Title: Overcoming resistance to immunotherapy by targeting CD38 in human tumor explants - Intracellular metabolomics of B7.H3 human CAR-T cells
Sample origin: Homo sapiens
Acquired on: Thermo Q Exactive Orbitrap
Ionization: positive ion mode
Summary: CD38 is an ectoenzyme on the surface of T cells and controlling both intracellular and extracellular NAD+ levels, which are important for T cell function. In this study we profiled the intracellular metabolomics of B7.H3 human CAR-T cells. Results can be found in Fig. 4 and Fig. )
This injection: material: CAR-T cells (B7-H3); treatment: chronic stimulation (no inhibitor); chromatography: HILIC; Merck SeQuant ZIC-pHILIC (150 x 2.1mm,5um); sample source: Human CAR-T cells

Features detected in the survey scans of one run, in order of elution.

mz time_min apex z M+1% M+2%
227.103 2.21 1.9e6 - - -
299.149 2.21 1.7e6 - - -
262.151 2.21 1.6e6 - - -
163.098 2.21 1.5e6 - - -
179.093 2.21 1.4e6 - - -
193.109 2.21 1.3e6 - - -
123.067 2.21 1.3e6 - - -
149.082 2.21 1.3e6 - - -
175.098 2.21 1.3e6 - - -
338.099 2.21 1.2e6 - - -
284.133 2.21 1.2e6 - - -
216.124 2.21 1.2e6 - - -
220.120 2.21 1.1e6 - - -
269.113 2.21 1.1e6 - - -
217.120 2.21 1.1e6 - - -
178.109 2.21 1.0e6 - - -
191.093 2.21 9.9e5 - - -
324.119 2.21 9.5e5 - - -
202.109 2.21 9.4e5 - - -
321.131 2.21 9.0e5 - - -
165.076 2.21 8.9e5 - - -
323.088 2.21 8.7e5 - - -
148.087 2.21 8.7e5 - - -
150.103 2.21 8.6e5 - - -
232.119 2.21 8.4e5 - - -
206.104 2.21 8.2e5 - - -
205.109 2.21 8.0e5 - - -
164.093 2.21 7.9e5 - - -
287.233 2.21 7.8e5 - - -
123.055 2.21 7.7e5 - - -
218.103 2.21 7.7e5 - - -
176.093 2.21 7.5e5 - - -
142.123 2.21 7.3e5 - - -
201.160 2.21 6.5e5 - - -
246.135 2.21 6.3e5 - - -
276.098 2.21 6.0e5 - - -
188.093 2.21 5.8e5 - - -
328.151 2.21 5.6e5 - - -
204.087 2.21 5.5e5 - - -
235.119 2.21 5.4e5 - - -
304.093 2.21 5.3e5 - - -
234.098 2.21 5.1e5 - - -
202.119 2.21 5.0e5 - - -
150.066 2.21 4.9e5 - - -
241.119 2.21 4.9e5 - - -
219.124 2.21 4.9e5 - - -
204.124 2.21 4.8e5 - - -
269.077 2.21 4.4e5 - - -
404.157 2.21 4.3e5 - - -
435.152 2.21 4.3e5 - - -
238.083 2.21 4.1e5 - - -
249.087 2.21 4.1e5 - - -
230.140 2.21 3.9e5 - - -
253.155 2.21 3.9e5 - - -
228.124 2.21 3.9e5 - - -
134.072 2.21 3.8e5 - - -
281.113 2.21 3.7e5 - - -
274.151 2.21 3.7e5 - - -
240.123 2.21 3.7e5 - - -
258.170 2.21 3.6e5 - - -
184.170 2.21 3.6e5 - - -
237.160 2.21 3.6e5 - - -
273.135 2.21 3.5e5 - - -
140.107 2.21 3.3e5 - - -
131.118 2.21 3.2e5 - - -
321.156 2.21 3.2e5 - - -
163.087 2.21 3.0e5 - - -
246.088 2.21 3.0e5 - - -
135.067 2.21 3.0e5 - - -
261.098 2.21 2.8e5 - - -
191.082 2.21 2.8e5 - - -
225.160 2.21 2.5e5 - - -
207.077 2.21 2.4e5 - - -
296.124 2.23 1.6e6 - - -
225.087 2.23 1.5e6 - - -
347.085 2.23 1.3e6 - - -
294.109 2.23 1.1e6 - - -
211.108 2.23 1.1e6 - - -
528.182 2.23 8.4e5 - - -
153.103 2.23 8.0e5 - - -
341.098 2.23 7.4e5 - - -
244.119 2.23 7.4e5 - - -
215.139 2.23 6.9e5 - - -
162.076 2.23 6.8e5 - - -
322.104 2.23 6.4e5 - - -
145.072 2.23 5.3e5 - - -
125.108 2.23 4.9e5 - - -
304.129 2.23 4.3e5 - - -
198.149 2.23 4.3e5 - - -
261.087 2.23 4.2e5 - - -
341.171 2.23 4.1e5 - - -
221.092 2.23 3.8e5 - - -
206.045 2.23 3.5e5 - - -
210.077 2.23 3.4e5 - - -
252.108 2.23 3.3e5 - - -
196.097 2.23 2.7e5 - - -
423.152 2.25 1.7e6 1 22 -
200.146 2.25 9.1e5 - - -
310.213 2.25 7.0e5 - - -
244.082 2.25 5.9e5 - - -
195.114 2.25 4.2e5 - - -
222.156 2.25 4.1e5 - - -
156.102 2.25 3.5e5 - - -
256.082 2.25 3.0e5 - - -
257.150 2.25 2.7e5 - - -
796.620 2.25 2.7e5 - - -
233.092 2.25 2.6e5 - - -
180.066 2.27 8.8e5 - - -
189.064 2.27 4.0e5 - - -
158.082 2.27 2.8e5 - - -
199.002 2.27 2.6e5 - - -
185.056 2.27 2.3e5 - - -
279.098 2.29 1.4e6 - - -
194.085 2.29 6.8e5 - - -
251.122 2.29 5.0e5 - - -
237.087 2.29 2.9e5 - - -
274.092 2.31 1.5e6 1 14 -
186.113 2.31 2.9e5 - - -
184.061 2.32 1.9e6 1 9 -
111.092 2.32 1.1e6 - - -
200.056 2.32 7.4e5 - - -
151.098 2.32 6.2e5 - - -
133.076 2.32 6.0e5 - - -
201.040 2.32 4.9e5 - - -
140.034 2.32 3.6e5 - - -
239.057 2.32 2.8e5 - - -
233.104 2.34 8.8e5 - - -
139.123 2.34 7.5e5 - - -
177.113 2.34 6.9e5 - - -
174.113 2.34 4.3e5 - - -
305.077 2.34 4.2e5 - - -
179.082 2.34 4.2e5 - - -
252.134 2.34 3.3e5 - - -
759.574 2.34 2.6e5 - - -
342.093 2.36 1.4e6 - - -
212.150 2.36 1.1e6 - - -
334.104 2.36 2.5e5 - - -
718.574 2.36 2.2e5 - - -
173.129 2.38 3.1e5 - - -
195.120 2.38 2.8e5 - - -
240.087 2.38 2.8e5 - - -
261.048 2.38 2.7e5 - - -
138.079 2.40 1.8e6 - - -
199.072 2.40 1.2e6 - - -
283.030 2.40 1.0e6 - - -
139.087 2.40 9.7e5 - - -
178.061 2.40 7.1e5 - - -
308.124 2.40 5.4e5 - - -
193.098 2.40 4.1e5 - - -
293.038 2.40 3.4e5 - - -
277.043 2.40 3.2e5 - - -
308.088 2.40 3.0e5 - - -
230.212 2.40 2.5e5 - - -
218.108 2.40 2.5e5 - - -
198.088 2.40 2.3e5 - - -
241.082 2.42 1.8e6 1 11 -
203.103 2.42 1.2e6 - - -
121.076 2.42 1.1e6 - - -
178.087 2.42 6.5e5 - - -
428.131 2.42 4.4e5 - - -
171.065 2.42 4.3e5 - - -
239.122 2.42 3.2e5 - - -
120.068 2.42 2.9e5 - - -
247.202 2.42 2.6e5 - - -
308.098 2.42 2.3e5 - - -
198.186 2.42 2.3e5 - - -
109.040 2.42 2.3e5 - - -
142.087 2.42 2.2e5 - - -
124.076 2.44 6.4e5 - - -
211.046 2.44 4.4e5 - - -
169.134 2.46 2.0e6 1 10 -
154.050 2.46 6.3e5 - - -
167.074 2.46 5.3e5 - - -
155.045 2.46 4.8e5 - - -
201.076 2.46 4.7e5 - - -
286.090 2.46 2.6e5 - - -
238.119 2.48 2.3e6 - - -
160.076 2.48 1.8e6 - - -
267.098 2.48 1.6e6 1 15 -
85.040 2.48 5.4e5 - - -
136.064 2.48 5.3e5 - - -
271.056 2.48 4.8e5 - - -
141.102 2.48 4.3e5 - - -
200.092 2.48 2.7e5 - - -
270.316 2.48 2.6e5 - - -
199.097 2.48 2.5e5 - - -
198.053 2.50 1.9e6 - - -
236.103 2.50 8.2e5 - - -
177.066 2.50 7.0e5 - - -
240.064 2.50 3.2e5 - - -
515.171 2.50 2.8e5 - - -
287.088 2.50 2.7e5 - - -
145.050 2.50 2.7e5 - - -
222.053 2.52 2.1e6 - - -
165.066 2.52 1.0e6 - - -
220.082 2.52 7.1e5 - - -
295.093 2.52 6.5e5 - - -
144.066 2.52 5.1e5 - - -
196.080 2.52 5.1e5 - - -
172.097 2.52 4.3e5 - - -
